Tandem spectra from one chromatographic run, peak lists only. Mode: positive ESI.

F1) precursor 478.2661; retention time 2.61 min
{129.105, 14}
{133.089, 9}
{187.065, 8}
{194.161, 6}
{204.121, 5}
{221.084, 6}
{253.161, 6}
{255.144, 4}
{258.093, 5}
{264.099, 11}
{274.133, 8}
{283.171, 8}
{287.112, 8}
{304.116, 8}
{326.165, 7}
{334.181, 8}
{335.174, 8}
{339.266, 6}
{341.187, 6}
{357.194, 6}
{395.142, 6}
{417.197, 4}
{426.838, 8}
{429.265, 5}
{430.240, 7}
{431.229, 7}
{434.202, 8}
{436.235, 6}
{444.287, 6}
{452.172, 7}
{458.203, 6}
{465.287, 6}
{470.205, 6}
{475.281, 8}
{476.302, 15}
{478.261, 100}

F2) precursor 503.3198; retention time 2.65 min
{100.048, 14}
{123.081, 19}
{141.051, 20}
{143.117, 20}
{204.122, 14}
{205.126, 19}
{218.148, 26}
{219.145, 17}
{240.060, 16}
{240.128, 16}
{248.145, 19}
{249.108, 15}
{250.154, 17}
{262.162, 18}
{263.161, 19}
{268.132, 18}
{292.173, 28}
{302.193, 14}
{335.169, 17}
{380.235, 16}
{380.774, 15}
{394.242, 25}
{418.049, 15}
{448.883, 14}
{456.302, 18}
{457.289, 16}
{458.292, 15}
{459.278, 23}
{469.024, 15}
{486.292, 100}
{487.293, 47}
{488.303, 16}
{496.246, 14}
{500.307, 28}
{500.855, 14}
{501.292, 15}

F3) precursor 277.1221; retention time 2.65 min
{105.074, 6}
{106.087, 8}
{111.044, 9}
{120.083, 100}
{166.059, 9}
{178.117, 5}
{194.931, 7}
{223.039, 8}
{229.084, 11}
{231.115, 6}
{233.162, 15}
{235.093, 5}
{237.921, 10}
{259.062, 6}
{261.160, 6}

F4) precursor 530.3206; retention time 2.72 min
{136.073, 6}
{144.069, 10}
{160.088, 7}
{188.095, 9}
{192.150, 7}
{204.125, 15}
{220.150, 6}
{221.138, 7}
{230.164, 8}
{242.148, 8}
{248.153, 49}
{249.160, 7}
{264.184, 8}
{272.146, 6}
{277.167, 7}
{292.176, 49}
{293.177, 11}
{336.202, 29}
{337.205, 16}
{339.108, 7}
{352.236, 7}
{365.183, 8}
{380.230, 22}
{397.254, 7}
{403.061, 7}
{424.255, 11}
{438.286, 7}
{458.287, 6}
{460.761, 8}
{468.298, 9}
{484.813, 6}
{486.288, 9}
{502.320, 18}
{514.305, 8}
{515.316, 7}
{530.318, 100}

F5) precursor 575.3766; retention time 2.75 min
{101.070, 37}
{201.170, 46}
{207.112, 26}
{233.130, 30}
{243.014, 30}
{263.129, 25}
{292.168, 61}
{299.175, 40}
{323.170, 26}
{335.901, 22}
{336.183, 21}
{341.197, 22}
{350.185, 28}
{361.195, 27}
{366.219, 31}
{371.222, 26}
{380.229, 30}
{381.148, 23}
{401.998, 36}
{407.943, 22}
{424.273, 26}
{450.202, 21}
{450.883, 26}
{497.308, 31}
{498.233, 27}
{515.771, 29}
{517.216, 49}
{529.825, 27}
{530.312, 100}
{531.314, 31}
{542.317, 22}
{558.269, 25}
{560.348, 25}
{561.613, 23}
{573.302, 41}
{573.811, 30}

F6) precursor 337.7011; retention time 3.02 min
{86.096, 15}
{89.049, 25}
{89.064, 41}
{90.061, 32}
{91.064, 16}
{102.067, 21}
{132.105, 13}
{133.087, 100}
{134.091, 22}
{144.077, 19}
{166.103, 30}
{177.114, 23}
{188.104, 34}
{189.040, 20}
{205.091, 22}
{210.121, 23}
{221.125, 27}
{228.127, 18}
{232.132, 36}
{233.063, 18}
{262.172, 30}
{267.173, 13}
{271.132, 21}
{293.139, 21}
{296.693, 18}
{306.186, 19}
{315.152, 25}
{319.198, 22}
{320.152, 15}
{321.108, 12}
{323.181, 14}
{329.183, 64}
{329.687, 37}
{332.167, 18}

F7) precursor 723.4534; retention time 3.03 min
{132.100, 11}
{167.103, 9}
{177.095, 9}
{201.159, 9}
{228.122, 12}
{229.114, 10}
{230.135, 9}
{248.153, 26}
{262.140, 8}
{276.046, 8}
{287.155, 12}
{292.174, 15}
{315.164, 15}
{349.951, 12}
{350.176, 9}
{380.227, 37}
{395.436, 8}
{412.195, 8}
{424.254, 12}
{425.265, 18}
{426.221, 11}
{468.278, 31}
{512.310, 35}
{549.281, 8}
{567.240, 10}
{600.368, 14}
{615.193, 8}
{637.344, 11}
{645.602, 12}
{676.492, 8}
{677.403, 8}
{678.420, 13}
{706.421, 100}
{707.421, 44}
{712.336, 15}
{720.357, 21}

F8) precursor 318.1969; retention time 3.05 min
{89.058, 33}
{124.080, 45}
{133.088, 100}
{155.102, 67}
{177.109, 52}
{189.131, 31}
{194.108, 9}
{237.841, 37}
{243.131, 16}
{253.166, 29}
{301.226, 35}
{303.820, 33}
{309.197, 80}

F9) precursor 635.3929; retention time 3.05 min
{129.105, 20}
{133.086, 24}
{177.104, 31}
{188.132, 22}
{205.123, 25}
{228.122, 21}
{236.172, 28}
{249.150, 23}
{262.165, 25}
{265.173, 20}
{272.140, 32}
{276.129, 21}
{294.194, 32}
{299.051, 29}
{307.183, 25}
{308.205, 36}
{340.218, 33}
{348.207, 27}
{362.177, 26}
{375.139, 26}
{401.271, 21}
{426.266, 21}
{444.103, 25}
{454.286, 20}
{470.124, 35}
{470.314, 21}
{477.475, 21}
{484.341, 23}
{588.367, 27}
{591.357, 28}
{619.361, 58}
{620.364, 46}
{629.357, 21}
{630.652, 29}
{633.293, 21}
{635.383, 100}

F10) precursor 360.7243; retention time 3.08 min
{89.062, 100}
{120.081, 16}
{133.086, 61}
{134.094, 51}
{145.079, 14}
{177.112, 35}
{187.102, 15}
{188.103, 37}
{210.114, 40}
{218.147, 13}
{227.176, 15}
{228.175, 15}
{246.191, 16}
{249.054, 14}
{258.172, 15}
{259.120, 17}
{324.203, 19}
{331.182, 22}
{347.163, 18}
{348.152, 17}
{351.159, 26}
{351.202, 74}
{351.705, 36}
{352.198, 27}
{353.227, 15}
{359.188, 43}

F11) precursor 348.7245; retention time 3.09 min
{87.047, 24}
{88.867, 17}
{89.061, 97}
{102.071, 19}
{131.070, 23}
{132.106, 17}
{133.087, 100}
{136.959, 13}
{142.087, 12}
{151.095, 13}
{153.090, 14}
{164.926, 10}
{168.108, 21}
{177.115, 35}
{188.099, 13}
{221.141, 10}
{223.145, 11}
{252.084, 14}
{265.185, 20}
{276.243, 10}
{285.919, 21}
{287.054, 10}
{307.135, 9}
{309.198, 12}
{327.212, 19}
{329.044, 9}
{340.206, 10}
{340.710, 13}

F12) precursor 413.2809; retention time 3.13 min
{103.073, 15}
{105.068, 13}
{133.084, 20}
{160.099, 16}
{161.114, 23}
{165.092, 17}
{166.086, 15}
{177.119, 16}
{205.147, 22}
{227.058, 32}
{228.119, 100}
{246.124, 20}
{246.178, 17}
{248.132, 19}
{262.169, 16}
{265.082, 20}
{265.174, 17}
{287.209, 17}
{292.176, 24}
{293.193, 14}
{300.192, 16}
{308.192, 22}
{314.969, 15}
{350.235, 23}
{352.231, 14}
{361.156, 14}
{377.156, 17}
{380.266, 22}
{382.229, 19}
{382.721, 16}
{394.243, 33}
{397.739, 90}
{398.241, 17}
{398.739, 16}
{406.237, 18}
{406.756, 15}

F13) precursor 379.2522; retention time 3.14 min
{89.062, 54}
{98.101, 6}
{124.083, 13}
{133.087, 100}
{134.082, 15}
{135.104, 7}
{141.168, 7}
{155.103, 7}
{166.089, 8}
{177.113, 66}
{195.123, 7}
{210.111, 8}
{221.142, 10}
{232.130, 10}
{243.152, 49}
{265.168, 10}
{318.192, 20}
{318.678, 6}
{340.201, 7}
{340.712, 6}
{354.218, 6}
{358.019, 6}
{359.188, 8}
{362.221, 61}
{362.723, 46}
{362.771, 6}
{363.181, 8}
{370.735, 24}
{371.234, 26}
{371.765, 9}
{373.215, 28}
{373.262, 7}
{373.716, 12}
{377.670, 6}

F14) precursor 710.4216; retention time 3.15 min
{86.098, 36}
{148.125, 49}
{163.093, 49}
{171.113, 50}
{177.089, 38}
{216.101, 41}
{228.123, 42}
{234.092, 35}
{242.091, 44}
{245.043, 34}
{308.062, 43}
{318.005, 56}
{322.048, 43}
{324.966, 41}
{340.931, 37}
{391.040, 36}
{471.831, 62}
{496.305, 37}
{501.221, 42}
{519.229, 43}
{540.372, 51}
{564.490, 42}
{629.954, 35}
{630.290, 36}
{636.354, 60}
{655.321, 64}
{673.129, 45}
{686.707, 46}
{693.415, 48}
{694.850, 39}
{699.773, 38}
{702.990, 51}
{706.449, 55}
{708.444, 37}
{708.854, 62}
{710.412, 100}

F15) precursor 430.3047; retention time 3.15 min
{129.026, 5}
{205.140, 9}
{206.153, 27}
{211.014, 30}
{211.097, 13}
{217.098, 10}
{228.115, 100}
{228.141, 28}
{239.130, 24}
{253.019, 26}
{263.171, 38}
{265.184, 17}
{279.177, 47}
{280.187, 31}
{285.120, 27}
{292.018, 35}
{294.285, 8}
{352.982, 21}
{367.099, 29}
{370.984, 14}
{380.220, 20}
{400.261, 5}
{411.273, 21}
{413.277, 64}
{414.277, 23}
{425.119, 7}
{428.244, 18}
{428.512, 47}

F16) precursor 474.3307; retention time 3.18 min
{107.082, 15}
{147.101, 25}
{157.074, 14}
{164.923, 12}
{177.110, 17}
{198.161, 13}
{205.141, 13}
{209.094, 16}
{210.090, 16}
{228.123, 19}
{229.123, 20}
{231.100, 20}
{240.113, 24}
{264.939, 19}
{267.117, 15}
{279.159, 25}
{279.186, 12}
{297.198, 10}
{308.218, 20}
{309.086, 18}
{316.155, 20}
{318.937, 18}
{327.170, 11}
{342.197, 14}
{358.125, 12}
{363.185, 14}
{381.101, 21}
{397.258, 26}
{433.092, 13}
{439.223, 12}
{441.767, 14}
{455.298, 19}
{457.303, 100}
{458.300, 27}
{465.275, 13}
{472.287, 39}

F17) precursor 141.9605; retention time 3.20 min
{97.970, 100}
{103.008, 15}
{114.968, 24}
{117.949, 25}
{123.061, 27}

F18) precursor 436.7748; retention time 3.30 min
{86.097, 5}
{87.042, 4}
{89.062, 23}
{89.092, 5}
{90.063, 4}
{103.046, 5}
{114.065, 8}
{124.084, 7}
{131.066, 5}
{133.087, 100}
{177.115, 34}
{178.112, 5}
{179.127, 5}
{195.113, 4}
{199.122, 10}
{221.140, 30}
{222.142, 5}
{230.151, 7}
{243.151, 7}
{244.161, 7}
{265.170, 13}
{283.172, 5}
{309.193, 11}
{324.105, 6}
{328.215, 5}
{384.240, 7}
{397.239, 8}
{428.216, 6}
{428.268, 29}
{428.766, 10}
{435.234, 5}

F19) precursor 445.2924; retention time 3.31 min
{89.062, 36}
{103.073, 9}
{133.086, 87}
{134.085, 14}
{147.099, 18}
{177.111, 49}
{177.153, 9}
{188.095, 13}
{191.126, 9}
{193.046, 28}
{193.120, 9}
{221.136, 14}
{228.124, 18}
{233.069, 13}
{243.158, 9}
{256.182, 16}
{267.179, 13}
{283.174, 10}
{307.200, 9}
{311.204, 12}
{327.218, 10}
{369.239, 13}
{369.252, 15}
{391.752, 14}
{403.234, 8}
{426.981, 8}
{427.289, 100}
{428.266, 16}
{428.298, 13}
{428.757, 26}
{429.266, 11}
{436.781, 23}
{437.279, 16}
{439.249, 37}
{439.756, 10}

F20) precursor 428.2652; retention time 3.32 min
{86.094, 8}
{89.059, 19}
{99.041, 9}
{104.046, 9}
{131.076, 11}
{133.086, 100}
{147.108, 15}
{149.019, 11}
{161.114, 8}
{163.089, 8}
{175.145, 10}
{176.849, 8}
{177.111, 74}
{189.130, 8}
{193.046, 22}
{199.128, 17}
{205.161, 9}
{210.123, 8}
{221.121, 13}
{228.121, 8}
{239.148, 9}
{247.129, 8}
{249.183, 12}
{263.143, 16}
{265.163, 8}
{266.171, 12}
{268.186, 13}
{270.891, 10}
{278.157, 12}
{341.232, 9}
{351.193, 15}
{390.950, 10}
{407.266, 9}
{409.239, 14}
{413.182, 10}
{426.263, 8}

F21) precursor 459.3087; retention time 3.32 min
{87.044, 79}
{117.051, 82}
{120.083, 44}
{131.070, 86}
{133.087, 90}
{166.090, 80}
{173.135, 37}
{175.097, 100}
{188.053, 28}
{213.103, 66}
{220.162, 56}
{221.138, 87}
{222.148, 50}
{239.085, 49}
{265.157, 55}
{291.123, 60}
{306.166, 57}
{323.168, 86}
{353.233, 49}
{387.223, 39}
{399.774, 74}
{436.769, 87}
{441.221, 46}
{441.256, 72}
{443.265, 87}
{451.281, 27}
{454.733, 70}
{457.767, 97}

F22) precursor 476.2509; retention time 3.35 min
{77.886, 9}
{87.045, 31}
{130.083, 42}
{133.089, 100}
{177.125, 35}
{179.148, 40}
{192.114, 34}
{193.056, 85}
{201.806, 22}
{229.111, 33}
{240.114, 21}
{257.130, 44}
{259.094, 38}
{268.137, 23}
{289.094, 18}
{293.070, 40}
{335.056, 11}
{345.165, 21}
{349.923, 12}
{350.039, 25}
{376.201, 21}
{379.182, 43}
{382.121, 30}
{395.980, 20}
{421.171, 31}
{428.279, 53}
{430.197, 26}
{430.370, 30}
{448.296, 24}
{452.165, 18}
{458.764, 41}
{465.986, 25}
{467.680, 22}
{468.670, 51}
{473.271, 48}
{474.044, 16}

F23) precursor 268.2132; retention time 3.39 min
{89.056, 12}
{98.986, 3}
{125.103, 3}
{133.085, 20}
{164.114, 7}
{177.110, 10}
{189.147, 6}
{195.126, 12}
{207.166, 5}
{251.138, 5}
{251.185, 100}
{252.190, 17}

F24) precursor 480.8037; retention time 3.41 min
{89.060, 58}
{90.061, 11}
{102.067, 23}
{103.040, 10}
{110.099, 12}
{133.088, 100}
{151.098, 10}
{175.095, 10}
{177.115, 64}
{186.121, 9}
{188.098, 15}
{221.135, 51}
{222.145, 13}
{228.162, 13}
{248.148, 10}
{265.161, 15}
{282.140, 11}
{285.168, 10}
{287.179, 16}
{287.686, 10}
{303.127, 12}
{308.711, 10}
{309.182, 10}
{327.185, 13}
{331.202, 13}
{397.227, 17}
{471.749, 10}
{472.307, 28}
{472.794, 22}
{478.284, 21}
{479.233, 25}
{480.801, 27}

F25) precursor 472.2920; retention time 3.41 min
{89.061, 100}
{102.063, 20}
{103.050, 18}
{103.079, 31}
{131.071, 42}
{132.103, 25}
{133.085, 75}
{134.086, 43}
{146.094, 27}
{147.063, 25}
{159.115, 19}
{177.113, 98}
{179.120, 21}
{191.126, 57}
{192.145, 23}
{193.047, 47}
{198.096, 19}
{199.129, 20}
{203.129, 20}
{205.148, 24}
{221.138, 47}
{237.079, 37}
{239.155, 28}
{243.155, 19}
{252.175, 23}
{265.166, 21}
{274.115, 20}
{282.191, 24}
{287.944, 20}
{293.149, 25}
{293.200, 19}
{327.193, 22}
{338.232, 20}
{383.203, 19}
{416.200, 19}
{435.033, 20}

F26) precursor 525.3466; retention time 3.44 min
{89.056, 72}
{95.012, 70}
{115.960, 64}
{133.093, 100}
{177.110, 55}
{240.116, 73}
{257.159, 91}
{279.176, 53}
{303.047, 30}
{310.189, 54}
{333.183, 61}
{339.140, 80}
{341.994, 57}
{351.199, 65}
{354.338, 29}
{358.750, 87}
{409.165, 46}
{438.220, 73}
{441.289, 58}
{442.269, 51}
{472.797, 66}
{516.847, 67}
{517.328, 57}
{522.813, 90}

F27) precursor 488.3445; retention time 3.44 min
{89.063, 44}
{91.065, 30}
{101.061, 41}
{103.039, 23}
{119.052, 18}
{132.105, 35}
{133.081, 28}
{194.130, 19}
{205.143, 26}
{219.158, 17}
{222.125, 17}
{228.120, 37}
{253.141, 23}
{257.083, 16}
{262.311, 15}
{263.173, 29}
{279.185, 15}
{282.167, 18}
{298.144, 18}
{323.167, 18}
{349.036, 17}
{355.220, 17}
{356.233, 15}
{366.251, 15}
{368.258, 20}
{370.155, 24}
{397.231, 18}
{399.255, 15}
{425.200, 15}
{450.271, 30}
{463.153, 14}
{471.310, 31}
{472.313, 38}
{473.327, 25}
{486.302, 19}
{488.345, 100}

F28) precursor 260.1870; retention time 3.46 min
{102.055, 21}
{130.125, 61}
{160.074, 4}
{170.113, 8}
{188.129, 100}
{189.129, 19}
{202.097, 19}
{203.131, 17}
{225.112, 5}

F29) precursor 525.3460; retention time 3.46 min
{87.046, 10}
{89.061, 42}
{124.078, 7}
{133.086, 100}
{134.095, 15}
{155.102, 15}
{175.097, 8}
{177.112, 55}
{178.115, 9}
{210.118, 12}
{212.137, 7}
{213.112, 10}
{213.138, 10}
{215.123, 7}
{217.105, 10}
{219.122, 8}
{221.137, 26}
{222.150, 8}
{230.151, 8}
{232.126, 12}
{241.152, 8}
{243.154, 7}
{265.166, 9}
{284.172, 13}
{287.151, 7}
{308.185, 8}
{309.198, 9}
{334.065, 9}
{349.188, 7}
{353.217, 9}
{370.234, 9}
{502.815, 8}
{516.306, 21}
{517.819, 10}
{523.273, 19}
{525.341, 13}

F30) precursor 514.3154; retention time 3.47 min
{87.046, 22}
{89.062, 52}
{101.069, 7}
{113.060, 6}
{117.090, 15}
{124.079, 7}
{130.069, 7}
{131.057, 7}
{131.069, 8}
{133.087, 100}
{146.092, 6}
{147.100, 8}
{161.118, 6}
{177.113, 80}
{178.122, 17}
{191.127, 7}
{203.076, 10}
{221.140, 50}
{222.144, 12}
{235.154, 9}
{239.147, 17}
{243.161, 6}
{263.148, 9}
{265.167, 27}
{287.178, 7}
{289.122, 7}
{316.060, 7}
{327.197, 9}
{333.081, 6}
{353.211, 6}
{397.242, 15}
{441.281, 8}
{457.308, 8}
{459.288, 7}
{512.182, 7}
{512.362, 10}

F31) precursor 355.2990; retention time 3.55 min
{95.035, 5}
{116.107, 6}
{123.082, 3}
{125.059, 3}
{133.077, 4}
{143.083, 2}
{152.885, 1}
{163.096, 3}
{186.143, 3}
{191.112, 5}
{207.838, 1}
{213.041, 2}
{213.162, 2}
{228.105, 6}
{230.215, 1}
{233.197, 5}
{236.048, 4}
{247.000, 1}
{252.234, 15}
{252.751, 1}
{253.230, 2}
{253.242, 4}
{254.226, 3}
{271.190, 5}
{280.889, 1}
{291.152, 2}
{301.180, 2}
{317.135, 3}
{339.187, 2}
{340.189, 3}
{344.013, 3}
{344.925, 1}
{347.364, 1}
{349.202, 1}
{355.297, 100}

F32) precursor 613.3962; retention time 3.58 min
{87.055, 46}
{89.057, 55}
{131.073, 26}
{133.088, 100}
{205.150, 33}
{210.112, 26}
{219.136, 31}
{221.139, 57}
{227.175, 23}
{239.146, 25}
{241.104, 25}
{262.062, 20}
{276.156, 31}
{293.032, 25}
{296.119, 21}
{298.898, 23}
{307.957, 22}
{309.712, 26}
{317.712, 38}
{320.160, 25}
{367.007, 36}
{383.246, 25}
{387.010, 27}
{397.084, 24}
{397.250, 24}
{415.215, 25}
{442.287, 27}
{457.161, 30}
{467.751, 33}
{527.978, 26}
{562.674, 42}
{580.387, 21}
{582.893, 32}
{596.339, 25}
{605.878, 35}
{611.297, 21}

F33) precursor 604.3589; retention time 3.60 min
{87.046, 16}
{89.062, 32}
{102.069, 10}
{117.096, 7}
{124.079, 10}
{131.070, 13}
{133.087, 100}
{166.091, 14}
{175.095, 8}
{177.116, 52}
{178.116, 7}
{193.050, 8}
{199.126, 12}
{221.141, 28}
{232.122, 7}
{239.158, 8}
{243.116, 7}
{265.165, 25}
{267.180, 8}
{283.175, 7}
{287.181, 9}
{298.034, 9}
{305.156, 9}
{309.184, 7}
{327.194, 15}
{333.194, 11}
{355.234, 7}
{369.187, 7}
{381.113, 7}
{385.733, 9}
{400.196, 8}
{573.340, 8}
{597.853, 8}
{598.357, 9}
{602.339, 11}
{604.367, 17}

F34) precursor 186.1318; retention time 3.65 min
{75.032, 23}
{97.050, 29}
{117.970, 18}
{127.093, 33}
{140.088, 22}
{142.965, 21}
{145.104, 71}
{163.118, 32}
{163.943, 22}
{186.133, 100}

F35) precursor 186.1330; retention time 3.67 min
{99.062, 10}
{99.974, 7}
{101.986, 8}
{102.041, 3}
{117.935, 7}
{118.076, 10}
{127.097, 12}
{145.103, 18}
{147.112, 3}
{149.099, 6}
{163.114, 72}
{163.940, 11}
{164.114, 11}
{181.126, 9}
{186.131, 100}

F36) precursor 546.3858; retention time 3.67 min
{87.046, 9}
{89.062, 8}
{103.076, 21}
{105.076, 6}
{147.102, 38}
{151.111, 7}
{175.094, 13}
{189.114, 9}
{191.129, 16}
{192.075, 7}
{205.141, 10}
{209.142, 7}
{228.130, 6}
{235.151, 8}
{263.192, 7}
{291.168, 9}
{320.086, 8}
{348.155, 7}
{351.235, 7}
{359.139, 6}
{395.263, 9}
{396.256, 7}
{399.069, 7}
{409.287, 8}
{413.268, 9}
{428.999, 7}
{508.982, 11}
{509.319, 8}
{511.340, 6}
{526.942, 8}
{527.013, 8}
{529.355, 48}
{530.364, 18}
{544.222, 11}
{544.389, 13}
{546.389, 100}

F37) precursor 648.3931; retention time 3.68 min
{89.062, 43}
{103.043, 16}
{133.086, 100}
{134.092, 29}
{177.112, 50}
{178.119, 14}
{179.115, 14}
{185.164, 14}
{222.137, 19}
{234.153, 17}
{249.169, 19}
{283.169, 13}
{287.174, 14}
{307.215, 27}
{309.179, 13}
{327.205, 18}
{332.880, 27}
{374.198, 13}
{387.255, 19}
{397.034, 17}
{397.249, 29}
{418.700, 22}
{441.270, 19}
{500.813, 18}
{503.324, 13}
{507.272, 15}
{534.811, 13}
{583.862, 19}
{601.395, 16}
{602.390, 16}
{637.887, 19}
{639.883, 15}
{642.561, 26}
{645.093, 23}
{646.430, 20}
{648.384, 53}

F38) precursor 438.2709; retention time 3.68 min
{89.063, 100}
{91.068, 4}
{124.079, 21}
{133.088, 43}
{146.179, 6}
{158.998, 16}
{164.920, 14}
{177.117, 63}
{179.119, 16}
{221.146, 32}
{226.111, 28}
{257.080, 15}
{269.145, 8}
{278.329, 5}
{279.158, 19}
{293.150, 23}
{309.189, 21}
{347.096, 20}
{347.831, 10}
{353.222, 38}
{357.077, 14}
{363.138, 22}
{383.106, 17}
{397.240, 12}
{400.192, 18}
{415.716, 7}
{420.752, 22}
{436.327, 31}

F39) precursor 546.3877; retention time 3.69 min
{89.061, 21}
{103.074, 10}
{133.086, 11}
{140.107, 8}
{147.093, 7}
{161.118, 7}
{167.076, 7}
{214.166, 5}
{221.136, 6}
{228.120, 13}
{229.118, 6}
{239.147, 6}
{259.155, 8}
{291.120, 7}
{307.238, 7}
{318.022, 7}
{351.221, 6}
{352.229, 7}
{362.136, 5}
{373.193, 7}
{377.174, 5}
{405.709, 8}
{425.237, 5}
{436.213, 7}
{437.224, 10}
{456.920, 6}
{470.182, 7}
{471.324, 7}
{512.336, 7}
{522.025, 6}
{529.353, 28}
{530.363, 14}
{531.130, 6}
{538.809, 7}
{544.365, 8}
{546.384, 100}

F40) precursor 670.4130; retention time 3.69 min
{87.050, 12}
{89.060, 42}
{90.066, 10}
{102.071, 13}
{117.090, 15}
{133.086, 100}
{136.075, 11}
{175.106, 11}
{177.112, 51}
{185.145, 12}
{199.124, 20}
{201.116, 12}
{221.141, 24}
{229.171, 18}
{229.922, 13}
{243.141, 18}
{246.158, 11}
{251.143, 18}
{283.107, 13}
{309.195, 20}
{319.100, 12}
{333.188, 12}
{450.261, 13}
{516.817, 11}
{532.624, 12}
{537.307, 12}
{568.200, 11}
{621.824, 12}
{622.026, 62}
{623.027, 23}
{654.370, 10}
{661.401, 11}
{664.406, 13}
{667.890, 14}
{668.368, 10}
{668.522, 19}

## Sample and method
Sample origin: Homo sapiens
Mass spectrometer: maXis
Preparation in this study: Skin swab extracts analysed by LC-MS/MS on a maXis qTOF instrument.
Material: skin swab extract
Study: skin swabs
Tags: skin swabs, lesions
Repository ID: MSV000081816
